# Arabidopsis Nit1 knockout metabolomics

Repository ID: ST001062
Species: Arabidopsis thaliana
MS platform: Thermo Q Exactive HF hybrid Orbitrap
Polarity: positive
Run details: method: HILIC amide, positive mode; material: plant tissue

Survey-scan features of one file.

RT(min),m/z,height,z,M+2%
5.05,111.0918,1.5e6,-,-
5.06,146.9805,1.9e6,-,-
5.06,129.1024,1.0e6,-,-
5.06,393.1349,3.6e6,1,13
5.06,104.0889,9.8e5,-,-
5.06,495.1634,9.5e5,1,-
5.07,130.0653,3.2e6,-,-
5.07,70.0653,2.8e6,-,-
5.07,377.1609,2.3e6,1,-
5.07,474.2341,1.2e6,1,-
5.08,90.0551,9.7e5,-,-
5.08,360.0872,2.8e6,1,-
5.08,399.2165,2.4e6,-,-
5.09,175.1154,1.8e6,-,-
5.10,449.1924,1.8e6,1,-
5.10,501.2636,1.1e6,1,-
5.10,124.0871,1.1e6,-,-
5.11,364.1719,7.4e6,1,-
5.11,433.1135,3.0e6,1,-
5.11,661.2436,2.0e6,1,-
5.11,400.2369,1.3e6,-,-
5.11,302.1966,1.3e6,1,-
5.11,378.1875,1.2e6,-,-
5.11,72.0809,1.1e6,-,-
5.11,154.0725,8.9e5,-,-
5.12,116.0708,4.5e6,-,-
5.12,105.1105,5.6e6,-,-
5.12,141.0006,1.9e6,-,-
5.13,70.0653,6.2e6,1,-
5.13,176.1106,3.1e6,-,-
5.14,140.0708,4.9e6,1,-
5.14,639.2618,1.3e6,1,-
5.14,515.1734,1.2e6,-,-
5.14,83.0605,1.1e6,-,-
5.14,291.1819,1.0e6,-,-
5.14,159.0785,9.3e5,-,-
5.14,84.2884,8.4e5,-,-
5.14,70.0654,4.6e6,1,-
5.16,124.1123,3.5e6,1,-
5.16,204.0877,2.8e6,-,-
5.16,481.1349,2.3e6,1,10
5.16,353.1715,1.6e6,1,-
5.16,464.1084,1.5e6,-,-
5.17,117.0574,2.0e6,-,-
5.17,232.1199,1.0e6,-,-
5.17,249.1159,1.0e6,1,-
5.18,162.0551,2.8e6,-,-
5.20,293.1170,3.0e6,1,5
5.20,212.1132,1.0e6,-,-
5.22,506.1665,4.6e6,1,5
5.22,457.2075,2.9e6,1,-
5.22,191.1433,2.8e6,1,-
5.22,182.0307,2.0e6,-,-
5.22,209.1540,1.9e6,1,-
5.22,133.1014,1.9e6,1,-
5.22,84.0445,1.6e6,-,-
5.22,284.1344,1.5e6,1,8
5.22,474.2342,1.4e6,1,-
5.22,326.1240,1.1e6,1,-
5.22,525.3643,1.1e6,1,-
5.22,137.0963,9.9e5,-,-
5.24,520.3407,3.7e6,1,-
5.25,162.0551,6.7e6,1,-
5.25,213.0366,5.7e6,1,8
5.25,309.0941,1.4e6,1,-
5.25,271.1659,8.7e5,1,-
5.26,73.0649,2.6e6,-,-
5.26,166.0726,2.3e6,1,-
5.26,85.0285,1.7e6,-,-
5.26,177.0484,5.6e6,1,3
5.26,368.2285,5.1e6,1,-
5.26,308.1344,4.0e6,1,-
5.26,448.1821,3.8e6,-,-
5.26,319.1447,3.7e6,1,-
5.26,289.0923,3.2e6,1,-
5.26,147.0555,3.0e6,-,-
5.26,127.0392,2.9e6,1,-
5.26,381.1122,2.5e6,1,-
5.26,145.0498,2.3e6,-,-
5.26,189.0483,2.2e6,1,-
5.26,99.7785,2.0e6,-,-
5.26,84.0445,2.0e6,-,-
5.26,145.0525,1.7e6,-,-
5.26,219.0591,1.3e6,-,-
5.26,97.0286,1.3e6,-,-
5.26,132.0446,1.3e6,-,-
5.26,99.7806,1.3e6,-,-
5.26,437.0788,1.2e6,1,-
5.26,135.1170,1.2e6,-,-
5.26,162.0374,1.1e6,-,-
5.26,129.0573,1.0e6,-,-
5.26,207.0594,9.7e5,-,-
5.26,278.0698,8.8e5,-,-
5.26,207.1054,8.8e5,-,-
5.26,155.0605,8.8e5,-,-
5.26,144.0685,8.6e5,-,-
5.26,128.0496,8.5e5,-,-
5.26,351.2020,8.4e5,-,-
5.27,558.1913,4.2e6,1,7
5.27,513.1337,4.1e6,1,10
